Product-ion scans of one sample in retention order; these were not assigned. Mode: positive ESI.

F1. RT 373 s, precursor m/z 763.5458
Mass|Abund %
233.1733|100
175.1304|94
117.0861|86
137.1028|70
291.2151|54
108.0817|50
204.1519|47
262.1930|41
166.1234|37
157.1231|30

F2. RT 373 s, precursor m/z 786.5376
Mass|Abund %
786.5366|100
784.5598|6
273.1873|4
784.0554|4
783.5571|3
215.1473|3
99.0758|3
243.1589|3
783.0641|2
783.8641|2

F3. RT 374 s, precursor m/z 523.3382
Mass|Abund %
523.3407|100
209.1298|8
185.1145|8
117.0838|6
353.1920|6
497.1933|6
481.2789|6
277.1424|6
231.0587|5
349.2339|5

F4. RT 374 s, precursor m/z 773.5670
Mass|Abund %
186.1224|100
771.5151|92
772.0181|86
244.1621|84
389.2480|81
215.1444|77
563.3787|74
117.0866|73
273.1854|68
302.2042|64

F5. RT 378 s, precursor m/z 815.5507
Mass|Abund %
815.5590|100
337.1009|38
415.3008|16
202.9671|12
811.5300|12
795.5649|11
313.3304|11
428.9598|11
344.8994|10
367.0893|10

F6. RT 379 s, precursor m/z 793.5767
Mass|Abund %
233.1743|100
175.1320|51
108.0834|35
137.1053|31
262.1971|22
117.0864|20
367.2672|18
157.1204|18
196.1484|13
425.3131|13

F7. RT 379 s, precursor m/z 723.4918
Mass|Abund %
663.4556|100
685.4324|46
664.4579|38
551.3251|36
607.3966|33
495.2615|19
552.3314|17
608.4020|15
686.4380|15
439.2042|13

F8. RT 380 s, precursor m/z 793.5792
Mass|Abund %
117.0864|100
175.1315|86
233.1752|76
262.1964|48
157.1185|41
166.1227|36
115.0714|33
108.0831|33
204.1513|29
99.0755|26

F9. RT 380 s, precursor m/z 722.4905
Mass|Abund %
663.4525|100
607.3912|50
664.4586|47
685.4354|36
495.2699|25
608.3966|23
551.3287|19
439.2061|14
665.4567|13
686.4396|9

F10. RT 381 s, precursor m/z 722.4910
Mass|Abund %
663.4520|100
607.3907|51
664.4554|39
551.3270|38
685.4348|28
495.2641|23
608.3944|14
552.3317|12
665.4682|8
496.2663|8

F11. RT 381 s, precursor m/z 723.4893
Mass|Abund %
663.4539|100
607.3887|44
664.4562|40
685.4358|36
551.3273|28
608.3926|19
495.2666|18
665.4620|15
552.3362|12
686.4372|12

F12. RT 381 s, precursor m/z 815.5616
Mass|Abund %
815.5627|100
813.0792|9
813.5775|6
811.5235|4
447.2983|4
795.5388|4
357.2754|3
117.0870|3
186.1241|3
153.0992|3

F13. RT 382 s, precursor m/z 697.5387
Mass|Abund %
697.5424|100
414.3027|13
695.5198|10
415.3051|7
358.2945|6
695.5599|5
415.2728|4
284.2682|4
117.0600|3
275.1949|3

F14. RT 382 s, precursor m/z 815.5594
Mass|Abund %
815.5620|100
813.5870|5
337.1041|2
371.2478|2
331.2136|2
244.1639|2
663.4271|2
365.1375|2
357.2797|2
441.3031|2

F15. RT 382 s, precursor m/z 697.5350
Mass|Abund %
697.5393|100
695.5235|25
175.1382|9
414.2991|6
409.2638|5
582.3168|4
695.2764|4
679.4597|4
323.2490|4
648.0823|4

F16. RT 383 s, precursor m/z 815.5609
Mass|Abund %
815.5604|100
813.5883|4
813.0840|3
208.0248|2
337.0964|2
186.1229|2
244.1646|2
357.2747|2
197.1141|2
233.1774|2

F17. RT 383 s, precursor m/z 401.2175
Mass|Abund %
352.6745|100
368.0007|34
345.6716|20
357.9876|18
399.3000|15
163.0714|15
378.0007|15
115.9600|14
348.9922|14
315.9799|12

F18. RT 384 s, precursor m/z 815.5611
Mass|Abund %
815.5599|100
117.0873|6
813.0844|5
157.0919|5
813.5941|4
429.0987|4
355.0745|3
795.5309|3
215.1397|3
495.2705|3

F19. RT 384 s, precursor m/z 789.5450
Mass|Abund %
175.1314|100
233.1748|73
117.0882|61
137.1048|53
291.2170|52
663.4535|49
115.0731|45
664.4623|37
125.0772|35
195.1486|33

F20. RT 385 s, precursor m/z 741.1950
Mass|Abund %
299.0611|100
429.0894|48
503.1082|41
504.1077|38
300.0603|36
355.0689|30
359.0285|30
415.0396|29
281.0493|15
505.1002|15

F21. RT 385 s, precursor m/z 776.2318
Mass|Abund %
355.0728|100
281.0513|61
371.1029|59
429.0871|42
175.1312|41
445.1176|38
224.0643|37
299.0605|33
373.0945|30
359.0250|26

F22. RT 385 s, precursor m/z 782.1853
Mass|Abund %
782.1894|100
124.0829|40
663.4518|31
175.1315|30
355.0669|28
301.0580|25
373.1016|23
137.1049|22
291.2169|21
495.2686|17

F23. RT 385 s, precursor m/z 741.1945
Mass|Abund %
299.0619|100
503.1107|61
429.0916|53
504.1080|49
359.0296|40
355.0660|37
430.0893|36
415.0352|36
239.0910|36
300.0578|31

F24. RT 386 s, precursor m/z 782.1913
Mass|Abund %
782.1949|100
373.0984|35
663.4567|29
372.0973|26
157.1186|25
137.1033|23
551.3107|22
337.1067|21
108.0823|19
117.0894|18

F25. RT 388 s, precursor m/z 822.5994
Mass|Abund %
175.1302|100
233.1747|88
291.2165|36
117.0889|29
262.1940|26
349.2564|22
157.1148|21
137.1051|21
99.0784|19
253.1860|16

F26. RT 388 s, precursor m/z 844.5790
Mass|Abund %
844.5808|100
841.5432|30
318.2297|27
841.9175|20
499.3426|19
784.4659|13
186.1178|13
687.4039|13
841.3270|13
842.5593|13

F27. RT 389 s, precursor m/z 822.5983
Mass|Abund %
175.1306|100
233.1723|74
117.0882|55
115.0721|48
166.1252|47
204.1524|45
291.2173|45
262.1939|36
195.1479|31
99.0754|31

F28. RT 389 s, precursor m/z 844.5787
Mass|Abund %
844.5794|100
842.5743|12
622.0312|10
525.3486|9
842.0978|9
365.1347|8
786.2438|8
769.4518|8
272.1894|7
512.1148|7

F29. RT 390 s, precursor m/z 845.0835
Mass|Abund %
845.0839|100
843.5709|17
842.1179|9
841.5700|7
842.6022|6
841.9112|6
842.2618|5
115.0718|5
337.1101|5
843.1304|4

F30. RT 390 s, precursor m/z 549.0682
Mass|Abund %
117.0872|100
175.1270|67
108.0816|27
204.1563|24
233.1723|23
176.9898|22
488.7148|21
99.0776|20
137.1012|20
485.4542|18

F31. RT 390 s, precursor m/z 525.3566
Mass|Abund %
525.3539|100
522.6020|21
223.0936|9
261.1147|5
523.5997|5
181.1495|5
268.9090|5
396.8176|5
364.1459|4
499.3056|4

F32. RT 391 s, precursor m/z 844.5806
Mass|Abund %
844.5809|100
842.6132|9
337.1096|4
526.3511|4
842.1051|3
177.1188|3
738.4976|3
841.5458|3
841.5796|2
840.4868|2

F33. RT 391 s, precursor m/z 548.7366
Mass|Abund %
108.0818|100
337.1058|95
175.1302|83
233.1726|82
87.0393|81
166.1282|75
99.0764|62
79.0614|59
137.1019|58
483.3479|46

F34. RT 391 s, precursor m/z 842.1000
Mass|Abund %
525.3542|100
337.1028|52
526.3571|45
175.1316|28
233.1732|25
842.0894|20
338.1057|17
447.3004|16
527.3615|16
235.1686|13

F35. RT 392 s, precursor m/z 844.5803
Mass|Abund %
844.5810|100
842.6072|8
526.3575|7
842.0994|6
337.0991|4
338.1108|3
563.3727|3
175.1311|3
302.7050|3
841.5443|2

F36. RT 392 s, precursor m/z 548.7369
Mass|Abund %
117.0877|100
108.0812|90
175.1297|68
101.0915|32
137.1052|29
234.1784|26
115.0729|25
347.2520|21
545.3430|21
204.1557|18

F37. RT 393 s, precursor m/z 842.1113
Mass|Abund %
525.3537|100
526.3543|61
337.1028|59
233.1740|18
117.0861|18
272.1833|15
101.0556|14
206.1298|13
280.6965|12
447.2971|11

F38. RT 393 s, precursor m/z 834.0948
Mass|Abund %
244.1655|100
186.1213|87
215.1454|74
273.1842|68
302.2046|66
621.4139|60
331.2289|52
795.5451|49
175.1311|49
101.0921|46

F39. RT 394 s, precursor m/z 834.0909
Mass|Abund %
186.1218|100
273.1852|96
244.1665|93
215.1422|82
679.4614|54
117.0862|52
563.3743|42
101.0916|40
157.1171|40
331.2224|40

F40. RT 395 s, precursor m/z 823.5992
Mass|Abund %
233.1720|100
117.0880|84
175.1319|84
204.1538|55
291.2164|47
108.0812|41
157.1207|38
166.1238|28
137.1034|25
262.1958|23

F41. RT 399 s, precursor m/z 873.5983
Mass|Abund %
873.5986|100
359.0513|12
356.0875|9
365.1993|9
870.1218|9
273.1844|9
534.4974|9
99.0733|8
822.5583|8
137.1062|8

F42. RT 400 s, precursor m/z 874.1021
Mass|Abund %
874.1003|100
872.5975|28
871.1136|11
872.1163|10
871.6175|8
870.0100|7
364.7711|6
871.6939|6
233.1783|6
771.6200|5

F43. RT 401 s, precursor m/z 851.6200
Mass|Abund %
175.1322|100
233.1737|100
117.0888|68
262.1932|57
157.1188|55
204.1546|49
195.1487|48
166.1239|39
108.0816|38
291.2145|37

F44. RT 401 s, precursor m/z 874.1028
Mass|Abund %
874.1031|100
872.5980|39
871.6261|15
233.1753|11
871.1307|9
117.0885|8
872.1317|7
563.3939|7
621.4186|7
332.2113|6

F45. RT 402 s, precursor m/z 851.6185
Mass|Abund %
233.1734|100
117.0865|99
175.1306|92
291.2170|68
262.1942|48
108.0807|45
115.0713|43
137.1051|39
204.1513|38
291.7199|37

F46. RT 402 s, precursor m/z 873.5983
Mass|Abund %
873.6024|100
871.6179|11
233.1696|5
273.1875|5
871.1099|5
870.6147|4
679.4587|3
262.1961|3
795.5374|3
365.1320|3

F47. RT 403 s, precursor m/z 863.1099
Mass|Abund %
186.1229|100
175.1311|80
215.1436|79
273.1850|76
117.0870|65
244.1656|60
447.2953|47
302.2025|42
264.1801|42
331.2237|41

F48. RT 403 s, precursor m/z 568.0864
Mass|Abund %
108.0823|100
117.0888|96
175.1300|92
565.5671|37
291.2152|32
166.1242|24
99.0757|23
233.1720|22
282.2723|22
262.1928|19

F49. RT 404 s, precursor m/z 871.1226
Mass|Abund %
175.1285|100
389.2591|91
871.1311|74
505.3311|56
737.5133|56
447.2959|55
869.5818|55
310.1990|47
622.0284|47
621.4038|44

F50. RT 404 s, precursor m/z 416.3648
Mass|Abund %
416.3623|100
151.0719|53
414.3021|17
191.1053|15
152.0771|10
192.1051|8
208.9768|7
158.9831|6
219.1383|6
305.2551|6

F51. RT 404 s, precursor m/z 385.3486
Mass|Abund %
385.3461|100
97.0613|20
338.3423|20
383.2754|18
383.3081|12
109.0605|11
155.0651|9
193.1937|9
339.3544|8
139.1400|8

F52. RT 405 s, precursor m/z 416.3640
Mass|Abund %
416.3638|100
151.0731|33
205.1222|13
191.1040|9
150.0639|5
177.0888|4
192.0985|3
414.3039|2
148.0844|2
163.1116|2

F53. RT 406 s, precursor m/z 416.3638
Mass|Abund %
416.3648|100
151.0728|33
191.1064|11
205.1223|7
152.0789|6
177.0917|4
175.1090|3
150.0635|2
369.7946|2
173.0952|2

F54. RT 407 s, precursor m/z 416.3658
Mass|Abund %
416.3629|100
151.0731|37
205.1125|13
150.0654|9
165.0883|8
269.0004|7
137.0720|6
211.0031|6
177.1108|5
231.1329|5

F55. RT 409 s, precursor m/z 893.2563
Mass|Abund %
355.0686|100
429.0870|35
445.1129|33
356.0631|30
371.1021|29
299.0610|26
503.1057|25
285.0056|22
344.9828|20
223.0630|17

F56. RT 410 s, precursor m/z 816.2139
Mass|Abund %
355.0718|100
299.0621|47
239.0946|34
221.0804|23
429.0872|17
281.0510|17
356.0675|14
285.0085|14
577.1205|11
503.1043|10

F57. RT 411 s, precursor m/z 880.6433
Mass|Abund %
175.1306|100
233.1753|45
117.0882|44
262.1956|40
407.3004|23
291.2160|22
101.0916|21
99.0747|20
195.1419|19
108.0804|18

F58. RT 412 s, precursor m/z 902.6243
Mass|Abund %
902.6249|100
900.1376|19
447.2989|10
185.1201|9
900.6251|9
450.1728|8
101.0749|7
563.3762|7
900.2184|7
900.6736|7

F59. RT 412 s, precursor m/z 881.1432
Mass|Abund %
117.0868|100
291.2140|57
175.1317|53
233.1740|49
262.1953|39
204.1505|37
108.0824|32
99.0770|29
378.2812|26
115.0709|22

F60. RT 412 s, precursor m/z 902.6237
Mass|Abund %
902.6190|100
900.1461|8
900.6497|7
795.5497|7
302.1987|6
899.1140|5
252.0169|5
280.1766|5
679.4769|5
782.4570|4

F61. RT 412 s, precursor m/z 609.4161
Mass|Abund %
609.4142|100
155.0734|19
116.9534|12
398.2154|11
252.9968|10
123.1142|10
174.0725|10
175.0854|10
277.2521|9
563.3780|9

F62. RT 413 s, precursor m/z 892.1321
Mass|Abund %
302.2078|100
117.0875|68
215.1459|65
175.1298|59
101.0913|58
157.1225|53
273.1871|51
233.1724|50
679.4609|48
244.1655|43

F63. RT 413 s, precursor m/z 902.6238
Mass|Abund %
902.6180|100
900.1559|10
900.6466|10
215.1425|6
175.1176|5
179.0720|5
737.4837|5
273.1814|5
302.2045|5
389.2513|4

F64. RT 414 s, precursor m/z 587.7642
Mass|Abund %
117.0883|100
108.0821|85
175.1292|46
233.1732|37
137.1056|27
157.1214|26
115.0734|22
166.1275|22
291.2201|15
558.0170|15

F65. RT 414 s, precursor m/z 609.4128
Mass|Abund %
609.4154|100
606.5139|36
203.0925|20
329.1847|15
117.0872|15
331.2094|14
407.2396|14
356.1983|13
261.1320|13
330.6627|13

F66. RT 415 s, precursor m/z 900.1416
Mass|Abund %
900.1443|100
679.4545|68
117.0867|61
175.1324|61
412.0720|53
305.0196|46
739.5467|46
97.0605|45
324.1758|43
530.2080|43

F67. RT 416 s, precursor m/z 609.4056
Mass|Abund %
609.4116|100
232.1149|23
606.5165|17
380.7390|15
268.9050|15
483.3739|15
175.0888|13
107.0812|12
137.1049|12
607.5712|12

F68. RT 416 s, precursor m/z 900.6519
Mass|Abund %
679.4583|100
737.5446|88
206.1282|78
563.3766|76
737.5098|73
621.4026|69
836.6837|69
175.1349|63
186.1312|61
200.0036|59

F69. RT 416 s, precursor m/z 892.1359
Mass|Abund %
273.1881|100
215.1424|74
302.2090|61
175.1324|55
117.0866|50
737.5074|45
360.2513|43
99.0752|42
447.2990|37
244.1638|37

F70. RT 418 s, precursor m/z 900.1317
Mass|Abund %
900.1396|100
157.1016|90
117.0873|68
564.3828|58
108.0912|57
99.0804|51
897.7116|49
291.8655|45
264.1762|41
617.2734|41

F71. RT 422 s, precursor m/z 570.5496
Mass|Abund %
570.5477|100
552.5308|87
553.5376|46
534.5197|24
266.2834|24
284.2918|24
389.1350|10
486.5229|10
337.1013|9
302.3031|8

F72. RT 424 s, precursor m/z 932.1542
Mass|Abund %
932.1434|100
929.1772|34
930.6291|24
929.6619|11
481.2367|9
398.2772|8
737.5072|8
924.3112|8
303.0222|7
676.2160|7

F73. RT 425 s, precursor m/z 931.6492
Mass|Abund %
931.6433|100
929.1642|12
928.1709|11
929.6209|8
186.1234|7
389.2498|7
108.0792|7
284.2133|6
929.6694|6
273.1829|5

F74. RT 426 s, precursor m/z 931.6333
Mass|Abund %
931.6453|100
929.6748|16
929.1747|14
117.0850|6
244.1622|5
854.5816|5
476.3433|4
813.4104|4
447.2998|4
644.4702|4

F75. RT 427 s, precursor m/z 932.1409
Mass|Abund %
932.1440|100
930.1675|21
175.1296|10
929.6801|8
273.1853|6
795.5488|6
737.5179|6
679.4618|6
505.3242|5
779.5547|4

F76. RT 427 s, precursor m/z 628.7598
Mass|Abund %
628.7593|100
286.8524|17
175.1281|16
99.0762|13
328.1815|11
117.0865|11
621.4126|11
409.0074|10
261.1278|10
624.0280|10

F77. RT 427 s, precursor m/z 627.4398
Mass|Abund %
624.0330|100
625.0453|31
117.0865|8
542.0057|7
477.9987|6
467.3200|5
233.1804|5
447.2928|5
193.7739|5
607.0106|5

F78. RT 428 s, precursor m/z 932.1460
Mass|Abund %
932.1476|100
929.1536|15
930.1700|11
929.6665|8
157.1104|6
331.2152|6
387.2219|5
451.8073|4
835.8962|4
215.1360|4

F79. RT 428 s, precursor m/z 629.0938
Mass|Abund %
629.0938|100
175.1319|19
117.0873|16
563.3691|13
386.2169|10
211.1424|8
115.0715|8
150.0982|8
271.1968|8
357.1869|7

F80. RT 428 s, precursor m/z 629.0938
Mass|Abund %
629.0912|100
108.0822|14
137.1028|14
115.0679|10
247.8328|8
213.1131|8
438.8075|8
386.7221|8
175.1252|8
409.2687|7

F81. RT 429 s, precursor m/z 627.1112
Mass|Abund %
624.0310|100
623.0355|16
625.0253|9
108.0829|8
175.1333|8
193.7737|6
248.9158|6
624.1111|6
542.0024|6
560.0204|6

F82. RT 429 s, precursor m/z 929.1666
Mass|Abund %
929.1737|100
737.5096|60
215.1466|46
899.3860|43
853.6106|34
765.5332|32
206.1389|28
608.6513|28
176.1320|27
137.0973|25

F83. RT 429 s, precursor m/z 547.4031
Mass|Abund %
305.1360|100
323.1491|27
306.1420|24
193.0131|17
525.4094|10
324.1523|10
545.3649|7
547.4106|6
376.9850|5
349.1889|5

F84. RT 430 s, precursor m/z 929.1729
Mass|Abund %
929.1669|100
621.4243|63
244.1591|59
795.5232|52
157.1210|50
679.4717|50
564.3824|48
737.5049|48
99.0732|41
853.6143|40

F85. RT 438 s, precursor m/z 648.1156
Mass|Abund %
337.1037|100
338.1102|15
367.0760|5
356.2058|5
328.1735|4
158.9838|4
204.1551|4

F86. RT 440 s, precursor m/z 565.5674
Mass|Abund %
565.5681|100
310.3102|59
282.2777|52
309.3261|16
311.3118|15
327.3338|12
281.2970|11
299.3038|11
283.2801|10
264.2696|5

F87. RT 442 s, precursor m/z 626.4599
Mass|Abund %
623.0310|100
624.0389|25
117.0863|10
541.0127|9
115.0732|7
623.0922|5
245.9326|5
233.1729|4
175.1302|4
291.2158|4

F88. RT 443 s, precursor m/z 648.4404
Mass|Abund %
337.1031|100
648.4373|90
338.1124|19
185.1136|12
137.1006|9
117.0879|9
175.1279|8
166.1281|7
644.8088|7
626.1476|6

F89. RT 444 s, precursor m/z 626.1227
Mass|Abund %
623.0319|100
624.0318|21
622.0301|19
175.1290|9
117.0880|8
540.0051|5
108.0814|5
541.0045|4
245.9372|4

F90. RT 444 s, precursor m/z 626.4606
Mass|Abund %
623.0314|100
624.0348|41
108.0816|12
117.0866|9
233.1794|7
115.0672|6
175.1291|6
137.1038|6
195.1496|5
622.0255|5

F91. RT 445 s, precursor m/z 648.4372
Mass|Abund %
337.1034|100
648.4413|51
338.1071|11
175.1292|8
157.1213|6
203.1388|5
233.1181|5
233.1713|5
244.1753|4
350.2593|4

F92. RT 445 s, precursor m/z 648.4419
Mass|Abund %
648.4403|100
337.1052|99
117.0890|15
186.1235|14
445.2839|10
632.6750|8
357.2032|7
447.2915|7
557.9728|7
643.9127|7

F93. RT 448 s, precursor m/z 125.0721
Mass|Abund %
115.9597|100
116.9683|81
83.0558|11
74.9299|11
93.9492|9
108.0504|8
84.0426|8
123.0862|5

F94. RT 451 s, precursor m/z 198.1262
Mass|Abund %
198.1258|100
91.0494|44
181.0973|12
173.9728|8
106.0586|5
125.9646|5
141.9748|5
168.9550|5
174.9756|5
141.9477|4

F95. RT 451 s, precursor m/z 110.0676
Mass|Abund %
97.0052|100
87.9994|98
86.9997|87
96.0041|67
99.9428|36
106.0103|24
78.9895|15
87.0933|11
110.0665|10
97.9958|9

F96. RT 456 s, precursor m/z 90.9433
Mass|Abund %
86.9999|100
87.9996|57
77.9933|9
87.9406|9
88.0192|8
90.9403|7

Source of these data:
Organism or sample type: Homo sapiens
Mass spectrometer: maXis
Clinical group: healthy
Material: feces
Study: DrugMetabolism
